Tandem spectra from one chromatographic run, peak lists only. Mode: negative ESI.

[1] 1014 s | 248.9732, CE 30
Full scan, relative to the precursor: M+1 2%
peak_mz, I
112.984, 7
154.973, 9
248.973, 999

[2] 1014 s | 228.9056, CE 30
peak_mz, I
68.994, 257
87.055, 12
112.984, 999
113.034, 13
115.050, 16
196.915, 85
228.906, 58

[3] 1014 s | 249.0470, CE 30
peak_mz, I
112.985, 923
154.973, 999

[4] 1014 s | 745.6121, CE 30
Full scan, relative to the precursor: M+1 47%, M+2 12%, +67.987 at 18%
peak_mz, I
54.657, 210
63.508, 223
66.125, 228
75.360, 191
102.793, 194
132.902, 252
208.316, 219
243.721, 213
264.680, 210
293.561, 203
295.120, 247
301.528, 999
355.468, 214
730.054, 266

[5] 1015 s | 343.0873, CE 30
peak_mz, I
68.994, 264
78.875, 34
112.984, 999
113.024, 29
132.157, 35
172.878, 29
174.011, 33
238.037, 40
315.179, 37
331.772, 39

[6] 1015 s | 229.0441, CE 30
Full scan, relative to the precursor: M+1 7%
peak_mz, I
68.994, 272
87.055, 12
112.984, 999
113.034, 14
115.050, 16
196.915, 90

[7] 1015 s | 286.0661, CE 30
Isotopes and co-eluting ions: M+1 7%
peak_mz, I
50.909, 13
68.995, 214
97.052, 13
106.985, 53
112.961, 16
112.984, 999
137.034, 16
153.166, 13
165.902, 14
181.897, 17
183.913, 86
217.979, 52
263.068, 14

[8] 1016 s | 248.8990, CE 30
peak_mz, I
112.984, 894
154.973, 999

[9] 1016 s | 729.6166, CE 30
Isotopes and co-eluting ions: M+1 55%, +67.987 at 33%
peak_mz, I
62.093, 163
167.805, 180
197.778, 157
221.175, 329
221.188, 999
266.898, 162
305.109, 163
407.825, 180
633.095, 160
727.896, 238

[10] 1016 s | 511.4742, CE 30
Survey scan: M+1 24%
peak_mz, I
58.975, 115
72.992, 293
73.925, 105
75.008, 291
112.984, 190
221.157, 118
221.171, 734
262.745, 132
350.097, 127
511.474, 999

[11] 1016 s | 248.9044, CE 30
peak_mz, I
112.984, 961
154.973, 999

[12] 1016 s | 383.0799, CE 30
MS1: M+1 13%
peak_mz, I
54.898, 39
68.994, 128
89.890, 52
90.012, 38
112.985, 999
220.866, 45
222.191, 49
222.205, 198
239.041, 44
366.920, 49

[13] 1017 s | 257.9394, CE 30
peak_mz, I
65.901, 8
101.951, 11
112.984, 24
128.009, 34
145.941, 19
166.105, 9
221.131, 70
257.939, 999

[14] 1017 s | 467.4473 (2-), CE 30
peak_mz, I
65.806, 57
71.651, 57
73.420, 63
74.671, 58
80.562, 57
81.604, 60
81.904, 61
83.362, 70
85.364, 63
102.116, 71
112.985, 93
148.748, 69
220.848, 579
252.686, 68
301.522, 145
412.874, 77
467.447, 999
551.685, 63
652.057, 61
661.186, 72
673.723, 77
687.662, 66

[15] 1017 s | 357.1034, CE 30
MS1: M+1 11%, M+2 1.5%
peak_mz, I
68.994, 234
112.984, 999

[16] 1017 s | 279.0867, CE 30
peak_mz, I
63.943, 118
63.973, 108
99.968, 116
102.110, 120
112.984, 179
113.034, 178
115.050, 132
118.991, 219
128.009, 617
136.826, 84
137.868, 95
148.014, 124
180.155, 114
187.119, 112
215.115, 999
243.110, 780

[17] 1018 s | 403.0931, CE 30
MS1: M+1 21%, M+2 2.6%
peak_mz, I
74.953, 37
100.932, 875
110.942, 29
112.985, 91
115.920, 999
158.975, 726
234.035, 33
289.750, 34

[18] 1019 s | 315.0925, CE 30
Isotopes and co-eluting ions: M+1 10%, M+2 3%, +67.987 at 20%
peak_mz, I
68.994, 216
112.984, 999
201.099, 13

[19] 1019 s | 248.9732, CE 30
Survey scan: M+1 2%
peak_mz, I
112.984, 7
154.973, 8
248.973, 999

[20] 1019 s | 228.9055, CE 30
peak_mz, I
68.995, 258
87.055, 17
112.985, 999
113.034, 18
115.050, 19
196.915, 85
228.906, 61

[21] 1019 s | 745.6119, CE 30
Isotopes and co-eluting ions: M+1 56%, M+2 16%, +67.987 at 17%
peak_mz, I
53.920, 151
56.947, 145
71.900, 170
76.929, 206
97.939, 164
112.985, 256
209.066, 180
221.092, 999
221.105, 367
290.908, 156
596.578, 199
606.840, 159
699.607, 217

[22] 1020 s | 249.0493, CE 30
peak_mz, I
112.984, 819
154.973, 999
249.045, 609

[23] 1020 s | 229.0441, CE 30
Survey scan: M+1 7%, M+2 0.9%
peak_mz, I
68.994, 272
87.055, 14
112.984, 999
113.034, 20
115.050, 19
196.916, 83

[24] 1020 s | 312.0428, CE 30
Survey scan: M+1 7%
peak_mz, I
68.994, 146
76.016, 16
91.088, 14
112.984, 999
129.131, 13
152.018, 14
169.827, 13
250.282, 17

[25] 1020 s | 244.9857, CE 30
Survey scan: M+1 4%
peak_mz, I
112.984, 21
116.927, 17
118.923, 89
180.989, 999
221.252, 33
221.265, 14

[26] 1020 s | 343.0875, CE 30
peak_mz, I
68.994, 245
87.055, 32
112.984, 999
239.016, 20

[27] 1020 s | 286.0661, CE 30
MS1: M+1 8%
peak_mz, I
54.920, 11
68.995, 219
106.985, 31
112.984, 999
149.009, 11
183.913, 64
195.033, 12
209.161, 11
217.980, 32
222.196, 65
278.822, 12

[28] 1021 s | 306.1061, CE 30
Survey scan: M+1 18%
peak_mz, I
61.052, 30
61.987, 999
70.049, 25
116.926, 25
159.133, 29
223.112, 27
223.217, 88
223.233, 53
247.980, 28
253.772, 25

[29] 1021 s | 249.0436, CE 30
peak_mz, I
112.985, 938
154.973, 999

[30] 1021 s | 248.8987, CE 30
peak_mz, I
112.984, 772
154.973, 999
248.901, 707

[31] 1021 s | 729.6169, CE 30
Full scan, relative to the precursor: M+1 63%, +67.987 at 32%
peak_mz, I
55.002, 608
62.958, 581
84.001, 539
102.122, 708
103.128, 680
112.985, 999
143.120, 648
188.978, 681
206.941, 558
257.113, 701
335.775, 644
378.371, 688
436.016, 695

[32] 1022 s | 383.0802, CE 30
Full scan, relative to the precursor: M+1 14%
peak_mz, I
63.922, 36
63.928, 34
64.040, 48
68.995, 156
72.002, 37
112.984, 999
194.918, 37
217.049, 40
222.197, 97
222.213, 111

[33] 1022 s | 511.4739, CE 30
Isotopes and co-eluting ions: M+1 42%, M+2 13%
peak_mz, I
70.926, 106
72.992, 219
75.008, 271
76.916, 105
91.021, 147
112.985, 115
146.075, 112
185.091, 116
221.118, 119
221.162, 198
221.178, 716
262.296, 125
279.927, 109
357.282, 113
400.859, 116
400.945, 112
418.090, 127
467.499, 115
511.473, 999

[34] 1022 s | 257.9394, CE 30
peak_mz, I
54.959, 7
58.950, 9
65.998, 9
103.966, 7
112.985, 21
128.009, 39
145.941, 19
220.249, 11
221.133, 67
255.046, 8
257.939, 999

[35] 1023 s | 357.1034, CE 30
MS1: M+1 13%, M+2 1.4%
peak_mz, I
68.994, 235
112.984, 999
222.010, 14

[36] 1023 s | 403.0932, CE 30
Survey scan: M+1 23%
peak_mz, I
69.099, 32
100.933, 675
112.985, 95
115.920, 999
158.975, 677
245.270, 36
277.978, 36
356.192, 33

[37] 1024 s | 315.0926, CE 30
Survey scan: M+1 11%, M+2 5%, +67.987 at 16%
peak_mz, I
68.994, 205
112.984, 999
154.973, 13
201.098, 10

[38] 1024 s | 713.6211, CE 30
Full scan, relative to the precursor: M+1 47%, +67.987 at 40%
peak_mz, I
51.009, 706
66.000, 789
93.948, 863
101.060, 999
168.164, 792
174.013, 694
199.802, 933
330.185, 850
549.209, 895

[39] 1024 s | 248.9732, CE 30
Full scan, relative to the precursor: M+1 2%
peak_mz, I
112.984, 11
154.973, 11
248.973, 999

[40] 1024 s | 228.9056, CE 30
peak_mz, I
68.995, 257
87.055, 11
112.985, 999
113.035, 13
115.050, 14
196.916, 75
228.906, 52

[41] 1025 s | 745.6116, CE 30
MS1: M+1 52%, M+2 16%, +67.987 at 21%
peak_mz, I
60.886, 752
66.018, 999
114.075, 722
146.080, 716
162.869, 797
338.972, 734
356.672, 757
455.320, 871

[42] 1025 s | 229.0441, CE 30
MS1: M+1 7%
peak_mz, I
68.995, 283
87.055, 12
112.985, 999
113.035, 16
115.050, 17
196.915, 78

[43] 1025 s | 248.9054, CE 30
peak_mz, I
112.984, 774
154.973, 999

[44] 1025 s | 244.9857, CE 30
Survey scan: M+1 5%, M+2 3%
peak_mz, I
112.985, 14
118.923, 92
180.989, 999
217.120, 11
223.141, 25

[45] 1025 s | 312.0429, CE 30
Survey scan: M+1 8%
peak_mz, I
68.994, 130
112.984, 999
124.144, 14
128.998, 14
174.955, 14
223.119, 29
223.134, 30
231.076, 14

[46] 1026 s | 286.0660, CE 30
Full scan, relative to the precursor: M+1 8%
peak_mz, I
51.934, 13
68.994, 239
75.072, 15
91.087, 15
102.124, 18
106.985, 57
112.984, 999
147.149, 14
183.913, 77
217.979, 59
228.247, 15

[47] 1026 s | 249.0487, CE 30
peak_mz, I
112.985, 853
154.973, 999

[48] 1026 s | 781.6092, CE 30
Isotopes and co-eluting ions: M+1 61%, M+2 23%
peak_mz, I
68.995, 522
112.985, 999
252.829, 50
303.233, 115
542.709, 62
627.934, 61
755.413, 52

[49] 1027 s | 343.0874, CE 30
peak_mz, I
54.895, 24
57.985, 24
59.944, 25
68.994, 279
75.888, 30
84.027, 26
92.066, 32
112.984, 999
113.082, 26
170.101, 34

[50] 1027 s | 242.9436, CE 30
peak_mz, I
68.995, 58
87.055, 131
101.071, 18
112.984, 253
113.034, 91
115.050, 165
125.035, 18
127.050, 41
129.066, 54
142.098, 19
144.077, 35
146.960, 283
148.956, 146
159.124, 179
170.093, 50
172.072, 22
174.955, 680
187.120, 673
189.008, 23
197.104, 14
215.115, 999
228.906, 15

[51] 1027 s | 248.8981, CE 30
peak_mz, I
112.984, 818
154.973, 999

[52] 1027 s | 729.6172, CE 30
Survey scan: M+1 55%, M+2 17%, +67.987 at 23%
peak_mz, I
79.921, 845
126.073, 836
143.131, 883
152.088, 792
226.961, 822
243.064, 858
253.250, 809
308.918, 776
350.921, 788
351.094, 914
369.272, 999

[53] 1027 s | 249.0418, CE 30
peak_mz, I
112.984, 815
154.973, 999

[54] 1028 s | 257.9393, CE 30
peak_mz, I
65.982, 8
68.994, 10
71.959, 8
86.014, 9
104.111, 9
112.985, 18
128.009, 47
145.941, 13
171.956, 13
176.041, 9
221.842, 10
236.179, 9
257.939, 999

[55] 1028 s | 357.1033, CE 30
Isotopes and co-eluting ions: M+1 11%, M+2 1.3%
peak_mz, I
68.994, 238
112.984, 999
222.001, 12

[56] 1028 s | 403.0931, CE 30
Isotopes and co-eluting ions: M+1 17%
peak_mz, I
57.929, 29
100.932, 745
112.984, 104
115.920, 999
154.932, 29
158.975, 645
162.063, 30
180.068, 32
187.000, 30
208.098, 32
253.241, 31

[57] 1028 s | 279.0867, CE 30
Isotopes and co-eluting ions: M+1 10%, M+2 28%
peak_mz, I
64.960, 138
65.901, 147
74.976, 154
115.050, 135
128.009, 682
162.981, 159
184.077, 136
215.114, 999
221.125, 341
221.138, 685
243.110, 768

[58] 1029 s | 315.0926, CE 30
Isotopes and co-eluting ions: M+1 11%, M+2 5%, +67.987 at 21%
peak_mz, I
68.994, 229
112.985, 999
154.973, 10
201.099, 14

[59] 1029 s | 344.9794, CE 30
peak_mz, I
68.995, 94
71.950, 80
84.893, 66
112.984, 260
115.919, 112
225.133, 83
280.983, 999
298.279, 66
306.919, 78

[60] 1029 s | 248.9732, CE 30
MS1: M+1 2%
peak_mz, I
112.985, 7
154.973, 10
248.973, 999

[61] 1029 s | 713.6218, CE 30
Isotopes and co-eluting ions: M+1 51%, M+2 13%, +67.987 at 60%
peak_mz, I
52.978, 719
66.024, 763
66.093, 882
66.095, 939
79.972, 798
139.983, 839
178.125, 999
292.315, 876
498.362, 968
509.265, 789
548.996, 934
652.476, 858
679.469, 863
696.390, 965

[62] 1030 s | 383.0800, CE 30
peak_mz, I
59.061, 44
64.016, 46
68.995, 117
70.907, 38
98.065, 47
112.985, 999
116.927, 42
123.996, 38
181.943, 38
222.203, 187
232.169, 42
253.714, 41

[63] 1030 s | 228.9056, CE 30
peak_mz, I
68.994, 269
87.055, 10
112.984, 999
113.034, 12
115.050, 14
182.988, 11
196.916, 76
228.906, 51

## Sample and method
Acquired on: Thermo Q Exactive HF-X Orbitrap
Sample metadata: method: reversed phase C30, polarity switching; run type: pooled QC; sample source: Plasma VLDL Fraction; sec fraction: QC Pool; chromatography: Reversed phase; Thermo Accucore C30 (150 x 2.1 mm, 2.6 µm); material: Blood (plasma)
Dataset: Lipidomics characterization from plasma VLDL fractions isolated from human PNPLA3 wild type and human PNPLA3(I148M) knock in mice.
